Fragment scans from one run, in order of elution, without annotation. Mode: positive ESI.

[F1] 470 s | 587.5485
  90.9473;2
  104.9635;5
  132.9637;3
  172.9579;6
  176.0457;2
  186.9762;7
  254.9682;3
  474.3136;2
  519.2590;37
  520.2578;12
  521.2563;3
  585.4489;4
  585.5347;2
  587.5475;100

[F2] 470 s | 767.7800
  102.0985;5
  525.3474;4
  583.3881;5
  685.4365;18
  686.4513;5
  753.0200;14
  753.2667;16
  753.5213;19
  753.7716;15
  754.0182;10
  764.2786;6
  764.5212;4
  764.7832;6
  767.7800;100

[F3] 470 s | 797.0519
  753.2644;23
  753.5170;15
  782.0393;51
  782.2895;74
  782.5383;72
  782.7922;61
  783.0424;34
  783.2900;15
  793.2950;40
  793.5483;51
  793.7977;43
  794.0467;27
  794.5420;12
  797.0524;100

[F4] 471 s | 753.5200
  88.0806;6
  240.9530;7
  409.2583;5
  409.7662;6
  496.3241;5
  519.2620;8
  520.2620;7
  608.4141;10
  685.4371;42
  686.4417;20
  687.4411;4
  749.9275;6
  750.1199;4
  753.5187;100

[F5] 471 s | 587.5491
  90.9469;3
  104.9637;3
  132.9627;2
  172.9581;7
  176.0467;3
  184.8687;2
  186.9772;4
  474.3033;3
  519.2581;41
  520.2635;11
  521.2575;5
  585.4458;4
  585.5272;3
  587.5461;100

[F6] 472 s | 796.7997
  753.2715;16
  778.7787;11
  782.0360;34
  782.2892;68
  782.5387;63
  782.7915;35
  783.0458;17
  783.2881;10
  793.0397;15
  793.2954;36
  793.5463;55
  793.8013;35
  794.0482;22
  796.8018;100

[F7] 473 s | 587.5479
  104.9634;5
  172.9612;3
  176.0458;3
  184.8670;2
  186.9758;4
  200.9311;2
  474.3147;4
  514.4521;3
  519.2589;41
  520.2626;17
  521.2679;3
  585.4445;5
  585.5336;3
  587.5478;100

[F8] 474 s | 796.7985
  753.2645;13
  753.5173;15
  782.0353;58
  782.2888;82
  782.5381;75
  782.7896;53
  783.0422;29
  783.2957;15
  793.0426;25
  793.2927;57
  793.5475;68
  793.7967;34
  794.0507;25
  796.7993;100

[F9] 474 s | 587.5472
  90.9465;3
  104.9632;8
  158.9423;3
  166.9867;2
  172.9628;3
  176.0436;4
  186.9743;4
  240.9507;2
  519.2564;31
  520.2617;13
  521.2589;2
  585.4486;10
  585.5238;4
  587.5466;100

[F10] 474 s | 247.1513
  83.0287;5
  107.0325;7
  124.0614;100
  125.0616;7
  148.0632;21
  149.0652;6
  165.0915;14

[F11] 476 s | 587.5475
  90.9467;2
  104.9642;4
  107.9376;2
  132.9615;4
  172.9590;4
  176.0440;2
  186.9767;5
  474.3157;2
  519.2580;28
  520.2673;10
  521.2601;2
  585.4507;12
  585.5268;4
  587.5466;100

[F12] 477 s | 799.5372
  753.2719;12
  767.7765;14
  782.0366;37
  782.2889;65
  782.5416;59
  782.7911;36
  783.0449;19
  783.2877;12
  796.5475;61
  796.7993;100
  797.0514;98
  797.3014;72
  797.5515;37
  797.8060;10

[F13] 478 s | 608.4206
  104.9624;6
  132.9638;3
  158.9384;4
  166.9854;4
  172.9602;9
  176.9895;4
  186.9765;7
  214.9514;3
  228.9653;9
  240.9510;4
  251.1133;3
  254.9678;9
  323.1449;4
  608.4191;100

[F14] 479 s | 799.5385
  753.0206;7
  753.2709;9
  767.7777;8
  782.0404;33
  782.2890;53
  782.5410;45
  782.7906;25
  783.0463;12
  796.5471;50
  796.8001;100
  797.0493;80
  797.3019;55
  797.5536;29
  797.8044;11

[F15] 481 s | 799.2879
  753.2627;7
  767.7799;9
  768.0325;8
  782.0398;31
  782.2886;58
  782.5385;43
  782.7894;35
  783.0400;18
  783.2945;9
  796.5517;67
  796.8004;100
  797.0499;87
  797.3021;60
  797.5551;26

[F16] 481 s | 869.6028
  493.3238;8
  782.0488;9
  782.5374;15
  796.8018;9
  829.8181;13
  830.0692;13
  851.8384;12
  852.0801;9
  854.8395;8
  866.0863;8
  866.3474;18
  866.5849;18
  866.8406;13
  869.6044;100

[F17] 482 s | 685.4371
  104.9638;1
  172.9573;1
  186.9752;1
  519.2581;1
  683.4226;1
  685.4364;100

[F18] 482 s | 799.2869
  753.2703;8
  779.0281;8
  782.0375;36
  782.2902;58
  782.5392;50
  782.7915;41
  783.0413;23
  783.2967;10
  796.2978;7
  796.5482;66
  796.7990;100
  797.0506;89
  797.3023;55
  797.5519;30

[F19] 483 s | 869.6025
  782.2861;17
  782.5388;18
  782.7797;16
  797.0475;11
  829.8237;24
  830.0748;11
  830.3181;12
  851.8271;17
  855.0826;14
  866.1016;12
  866.3606;22
  866.5870;16
  867.0858;11
  869.6031;100

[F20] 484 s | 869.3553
  228.9689;15
  782.5393;17
  782.7947;19
  826.3223;14
  830.0649;12
  830.3225;21
  851.8337;14
  855.3450;14
  866.1033;19
  866.3518;27
  866.5989;31
  866.8478;29
  867.0965;13
  869.3544;100

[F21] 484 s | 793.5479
  753.0212;32
  753.2688;46
  753.5203;35
  753.7688;20
  754.0221;17
  779.0482;17
  782.0374;43
  782.2888;52
  782.5408;37
  782.7975;17
  789.7938;19
  790.0494;26
  790.2885;17
  793.5483;100

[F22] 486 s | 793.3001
  753.0172;26
  753.2647;45
  753.5189;45
  753.7680;28
  778.7878;17
  779.0391;20
  782.0405;42
  782.2924;60
  782.5430;30
  782.7867;19
  789.7924;48
  790.0445;40
  790.5380;20
  793.2972;100

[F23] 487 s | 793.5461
  753.0111;26
  753.2651;45
  753.5205;36
  753.7697;33
  779.2840;19
  782.0385;51
  782.2925;40
  782.5396;59
  782.7902;24
  789.7961;25
  790.0342;21
  790.2932;15
  790.5432;14
  793.5489;100

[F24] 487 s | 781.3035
  513.0013;21
  612.4062;20
  767.5287;92
  767.7786;100
  768.0266;94
  768.2839;49
  768.5318;37
  778.5302;70
  778.7819;94
  778.9318;27
  779.0374;90
  779.2881;66
  779.4094;18
  779.5356;41

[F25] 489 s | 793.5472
  753.0175;33
  753.2703;48
  753.5202;39
  753.7656;19
  778.7856;16
  779.0364;19
  782.0353;52
  782.2935;77
  782.5406;47
  782.7963;36
  789.7981;21
  790.0424;35
  790.2969;41
  793.5451;100

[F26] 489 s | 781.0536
  116.1168;20
  554.3737;18
  670.4509;19
  767.5268;77
  767.7779;83
  768.0303;67
  768.2786;53
  768.5265;32
  769.7289;21
  778.5341;47
  778.7844;100
  779.0361;86
  779.2876;52
  779.5356;36

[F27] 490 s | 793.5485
  753.0150;26
  753.2731;41
  753.5211;35
  753.7667;18
  778.7866;18
  779.0336;18
  781.5380;18
  782.0351;46
  782.2915;67
  782.5405;38
  782.7914;29
  789.7861;20
  790.0451;22
  793.5472;100

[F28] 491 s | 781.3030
  116.1166;19
  496.3240;18
  525.3438;18
  612.4081;18
  767.5329;71
  767.7788;79
  768.0288;72
  768.2811;38
  768.5350;26
  778.5377;63
  778.7803;100
  779.0352;96
  779.2877;66
  779.5294;38

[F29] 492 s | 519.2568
  104.9649;11
  123.0911;3
  159.0179;2
  172.9555;4
  176.0459;2
  186.9763;2
  299.1122;2
  437.2263;2
  517.3649;4
  517.4656;5
  519.2587;100

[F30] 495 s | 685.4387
  685.4381;100

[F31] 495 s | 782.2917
  116.1168;5
  409.2585;3
  699.4808;3
  767.5264;8
  767.7812;16
  768.0298;12
  768.2825;7
  778.5338;6
  778.7823;11
  779.0369;10
  779.2896;7
  779.5322;3
  779.9267;4
  782.2921;100

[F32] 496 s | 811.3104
  767.5297;29
  767.7793;44
  768.0308;32
  782.0333;29
  782.2933;33
  793.2990;43
  793.5503;36
  796.5522;44
  796.8022;100
  797.0506;71
  797.2990;43
  807.8098;46
  808.0615;56
  811.3156;50

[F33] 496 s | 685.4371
  685.4370;100

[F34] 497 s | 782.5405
  116.1166;7
  409.2640;3
  467.3002;3
  473.9767;3
  767.5266;10
  767.7810;16
  768.0302;12
  768.2838;8
  768.5297;4
  778.7881;9
  779.0378;12
  779.2892;6
  779.5273;5
  782.5403;100

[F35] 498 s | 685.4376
  685.4373;100

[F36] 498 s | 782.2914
  116.1165;10
  699.4736;3
  753.5155;3
  767.5259;8
  767.7791;15
  768.0273;11
  768.2808;9
  768.5259;4
  778.5380;6
  778.7806;8
  779.0399;10
  779.2903;7
  779.5319;7
  782.2907;100

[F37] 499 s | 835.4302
  685.4380;100
  686.4418;45
  687.4438;10
  796.7985;6
  797.0479;3

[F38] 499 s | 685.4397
  685.4396;100

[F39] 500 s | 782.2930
  116.1171;13
  474.3151;3
  583.3934;3
  767.5298;10
  767.7816;12
  768.0295;16
  768.2832;10
  768.5300;3
  778.5381;4
  778.7939;10
  779.0381;9
  779.2894;8
  779.5426;4
  782.2927;100

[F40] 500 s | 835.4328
  685.4395;100
  686.4419;49
  687.4448;12
  796.5541;3

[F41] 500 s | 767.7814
  102.0994;24
  685.4384;100
  686.4409;43
  687.4430;12
  753.2695;6
  753.5169;6
  753.7730;7
  767.7822;34

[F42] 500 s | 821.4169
  158.1328;11
  685.4382;100
  686.4435;44
  687.4479;11
  782.0427;4
  782.2911;9
  782.5433;9
  782.7934;6
  818.8170;5
  819.0648;6

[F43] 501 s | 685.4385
  685.4386;100

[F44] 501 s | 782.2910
  116.1167;9
  118.0954;4
  435.2817;3
  767.5322;7
  767.7856;11
  768.0309;9
  768.2800;5
  768.5325;4
  778.5323;4
  778.7848;11
  779.0379;9
  779.2857;3
  779.5306;5
  782.2900;100

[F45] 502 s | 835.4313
  685.4383;100
  686.4417;44
  687.4462;11

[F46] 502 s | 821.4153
  158.1325;11
  685.4382;100
  686.4409;53
  687.4453;12
  782.0399;5
  782.2887;9
  782.5440;9
  782.7927;5
  783.0453;3
  818.8127;5
  819.0643;4
  819.3196;3

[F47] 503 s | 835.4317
  685.4378;100
  686.4407;46
  687.4446;11

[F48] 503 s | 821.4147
  158.1318;8
  685.4376;100
  686.4413;48
  687.4445;11
  782.0423;3
  782.2896;7
  782.5433;7
  782.7934;3
  818.8125;4
  819.0643;5

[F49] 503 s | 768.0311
  102.0994;14
  685.4377;100
  686.4405;36
  687.4431;11
  768.0329;14

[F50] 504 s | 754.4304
  685.4373;100
  686.4412;34
  687.4431;10

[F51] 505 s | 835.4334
  685.4386;100
  686.4419;48
  687.4434;10

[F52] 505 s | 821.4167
  158.1320;7
  685.4381;100
  686.4428;47
  687.4449;12
  782.0399;3
  782.2859;5
  782.5415;4

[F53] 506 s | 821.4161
  158.1324;9
  685.4393;100
  686.4415;46
  687.4437;12
  782.2896;4
  782.5416;6
  782.7978;4
  818.8151;5

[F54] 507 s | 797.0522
  753.2723;9
  753.5214;10
  778.7827;10
  779.0364;8
  782.0417;37
  782.2906;65
  782.5426;55
  782.7908;41
  783.0437;19
  793.2979;42
  793.5442;35
  793.7987;37
  794.0455;13
  797.0532;100

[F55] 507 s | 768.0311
  102.0991;21
  685.4389;100
  686.4425;41
  687.4461;13
  753.2704;4
  753.5240;3
  768.0309;19

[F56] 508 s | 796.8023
  753.2725;11
  778.7852;8
  782.0405;43
  782.2902;68
  782.5419;56
  782.7930;42
  783.0386;17
  783.2941;9
  793.0468;16
  793.2978;50
  793.5463;45
  793.8031;24
  794.0511;21
  796.7994;100

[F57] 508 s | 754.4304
  88.0816;4
  685.4379;100
  686.4417;38
  687.4432;11

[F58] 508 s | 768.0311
  102.0994;20
  685.4376;100
  686.4415;40
  687.4461;10
  753.2629;3
  768.0322;14

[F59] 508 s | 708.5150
  439.2014;19
  440.2040;4
  495.2623;90
  496.2672;19
  497.2779;8
  551.3265;100
  552.3308;35
  553.3332;7
  607.3898;79
  608.3959;37
  609.4096;8
  663.4551;50
  664.4551;18
  665.4670;5

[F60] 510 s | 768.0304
  102.0990;25
  685.4383;100
  686.4415;42
  687.4430;11
  753.2714;4
  753.5201;5
  753.7697;3
  768.0315;18

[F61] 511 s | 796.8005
  753.2632;7
  753.5176;9
  782.0386;34
  782.2892;60
  782.5394;50
  782.7940;34
  783.0402;20
  793.0530;20
  793.2978;31
  793.5468;38
  793.7966;24
  794.0446;12
  794.2982;7
  796.7993;100

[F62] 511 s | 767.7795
  102.0991;24
  641.4365;3
  685.4373;100
  686.4390;38
  687.4451;11
  753.0208;4
  753.2748;4
  753.5226;7
  753.7747;5
  767.7784;39

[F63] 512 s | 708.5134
  172.9586;7
  186.9739;6
  439.1986;31
  495.2627;100
  496.2646;24
  551.3260;99
  552.3357;39
  553.3383;9
  607.3925;66
  608.3914;33
  609.3926;7
  663.4566;42
  664.4581;27
  665.4582;9

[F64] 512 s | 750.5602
  88.0813;6
  685.4377;100
  686.4404;29
  687.4451;6

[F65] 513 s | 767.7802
  102.0989;41
  380.2361;5
  435.2781;5
  438.2842;5
  467.3041;8
  641.4277;5
  685.4393;100
  686.4429;43
  687.4444;12
  753.0129;8
  753.2613;8
  753.5208;11
  753.7723;6
  767.7806;97

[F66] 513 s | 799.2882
  753.5206;7
  778.7851;7
  782.0388;32
  782.2915;56
  782.5416;49
  782.7906;34
  783.0477;17
  783.2932;8
  796.3024;7
  796.5498;65
  796.8011;100
  797.0529;98
  797.3042;56
  797.5511;29

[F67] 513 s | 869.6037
  685.4375;9
  782.2886;15
  796.8064;9
  811.3096;18
  811.8038;11
  829.5700;9
  829.8105;12
  830.0773;14
  830.3279;12
  866.0933;9
  866.3520;29
  866.5964;30
  866.8423;15
  869.6023;100

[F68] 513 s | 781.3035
  116.1164;33
  474.3158;18
  583.8971;22
  767.5253;49
  767.7787;81
  768.0299;49
  768.2816;31
  778.5330;51
  778.7896;83
  779.0382;100
  779.1324;22
  779.2897;53
  779.5324;56
  779.7215;21

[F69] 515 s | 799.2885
  767.7786;7
  768.0309;6
  782.0385;35
  782.2917;50
  782.5425;55
  782.7911;35
  783.0445;14
  783.2941;11
  796.2985;7
  796.5484;61
  796.8018;100
  797.0524;92
  797.3044;60
  797.5526;32

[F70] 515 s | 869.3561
  513.0038;10
  782.0338;14
  782.2833;19
  782.5359;19
  796.8085;10
  825.8325;12
  826.0723;17
  830.0729;17
  830.3196;12
  855.3380;14
  866.0889;26
  866.3488;26
  866.5922;15
  869.3535;100

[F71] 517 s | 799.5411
  753.5216;7
  767.7779;8
  778.7847;9
  782.0392;45
  782.2898;61
  782.5408;66
  782.7894;32
  783.0439;25
  796.5498;63
  796.8010;100
  797.0515;100
  797.3035;71
  797.5519;33
  797.8038;15

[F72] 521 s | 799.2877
  753.5150;6
  767.7766;8
  782.0391;30
  782.2902;57
  782.5394;53
  782.7902;41
  783.0458;17
  796.0432;6
  796.2967;6
  796.5508;60
  796.7993;100
  797.0508;88
  797.3029;74
  797.5526;37

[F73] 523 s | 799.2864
  767.7746;8
  768.0347;6
  782.0383;31
  782.2888;55
  782.5402;47
  782.7922;35
  783.0411;20
  783.2977;8
  796.2969;8
  796.5480;66
  796.7998;100
  797.0513;97
  797.3005;69
  797.5480;32

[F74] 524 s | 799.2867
  779.0472;4
  782.0385;29
  782.2867;44
  782.5414;48
  782.7900;33
  783.0403;13
  783.2934;9
  796.0411;5
  796.3081;5
  796.5493;58
  796.7991;100
  797.0490;82
  797.3021;64
  797.5491;33

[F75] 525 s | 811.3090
  767.5319;42
  767.7776;46
  768.0260;57
  768.2818;40
  782.2922;47
  796.5424;44
  796.7997;94
  797.0494;65
  797.3018;74
  807.8082;74
  808.0575;80
  808.3118;60
  808.5565;56
  811.3095;100

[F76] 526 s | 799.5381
  767.5226;5
  767.7762;6
  782.0371;33
  782.2911;49
  782.5413;46
  782.7902;36
  783.0419;16
  796.2983;6
  796.5493;67
  796.7997;100
  797.0516;81
  797.3013;59
  797.5503;30
  797.8036;13

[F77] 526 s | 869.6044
  493.3194;10
  782.0364;11
  782.2943;26
  782.5421;12
  782.7952;25
  829.5705;14
  829.8118;13
  830.0715;17
  855.0901;11
  866.0970;19
  866.3448;30
  866.5969;24
  866.8477;23
  869.6014;100

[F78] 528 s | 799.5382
  767.7852;5
  768.0276;6
  782.0364;30
  782.2896;48
  782.5389;44
  782.7935;28
  783.0402;14
  796.2905;5
  796.5488;52
  796.8019;100
  797.0497;91
  797.3021;61
  797.5505;39
  797.8022;13

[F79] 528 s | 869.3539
  782.2888;29
  782.5388;17
  797.0482;17
  808.0632;14
  826.0670;18
  827.0701;11
  829.8220;12
  865.5868;11
  866.0985;31
  866.3416;22
  866.6025;35
  866.8425;29
  867.1041;14
  869.3538;100

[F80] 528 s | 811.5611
  767.7809;53
  768.0310;46
  782.5426;47
  793.5411;31
  796.5444;52
  796.7990;86
  797.0510;78
  797.3035;45
  797.5505;43
  807.8042;45
  808.0590;66
  808.3124;47
  808.5594;37
  811.5605;100

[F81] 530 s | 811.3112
  767.7769;46
  768.0263;45
  782.5290;29
  793.2969;26
  796.5472;34
  796.8006;100
  797.0527;56
  797.3021;40
  797.5522;35
  807.5601;48
  807.8066;57
  808.0599;69
  808.3109;47
  811.3093;80

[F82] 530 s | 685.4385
  685.4378;100

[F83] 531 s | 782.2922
  473.9761;2
  525.3467;2
  612.4105;3
  767.5324;9
  767.7797;13
  768.0308;9
  768.2798;8
  768.5314;2
  778.5353;4
  778.7891;7
  779.0385;8
  779.2888;7
  779.5321;5
  782.2913;100

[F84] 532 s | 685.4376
  685.3380;1
  685.4371;100

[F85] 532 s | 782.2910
  467.3047;2
  496.3275;3
  612.4148;3
  767.5269;7
  767.7814;12
  768.0283;11
  768.2808;7
  768.5315;3
  778.5330;4
  778.7851;11
  779.0393;7
  779.2874;6
  779.5358;4
  782.2897;100

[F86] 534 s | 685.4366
  685.4365;100

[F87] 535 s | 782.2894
  670.4548;3
  767.5262;6
  767.7787;15
  768.0305;11
  768.2730;8
  768.5300;3
  778.5356;5
  778.7810;9
  779.0362;9
  779.2864;7
  779.5337;5
  779.7217;2
  780.1190;2
  782.2892;100

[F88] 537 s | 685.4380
  685.4379;100

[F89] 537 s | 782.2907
  409.2607;3
  767.5309;10
  767.7812;14
  768.0316;14
  768.2780;8
  768.5278;4
  769.9347;3
  778.5360;4
  778.7860;6
  779.0354;11
  779.1273;3
  779.2916;6
  779.5341;3
  782.2912;100

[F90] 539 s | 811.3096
  767.7812;46
  768.0266;35
  768.2800;29
  782.2887;27
  796.5488;56
  796.8057;66
  797.0524;79
  797.3022;50
  807.5583;30
  807.8085;65
  808.0558;76
  808.3051;57
  808.5568;25
  811.3110;100

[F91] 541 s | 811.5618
  767.7809;43
  768.0278;36
  768.2804;37
  793.2977;50
  796.5488;35
  796.7986;72
  797.0501;70
  797.3021;56
  797.5517;35
  807.8087;46
  808.0574;67
  808.3104;46
  808.5574;30
  811.5578;100

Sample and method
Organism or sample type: Paenibacillus
Acquired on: impact HD
Preparation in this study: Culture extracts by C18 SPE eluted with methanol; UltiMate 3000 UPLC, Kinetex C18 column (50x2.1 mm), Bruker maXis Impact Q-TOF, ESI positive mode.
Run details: time: 48 h; material: bacterial culture extract; treatment: coffee extract; medium: Nutrient Broth
Study: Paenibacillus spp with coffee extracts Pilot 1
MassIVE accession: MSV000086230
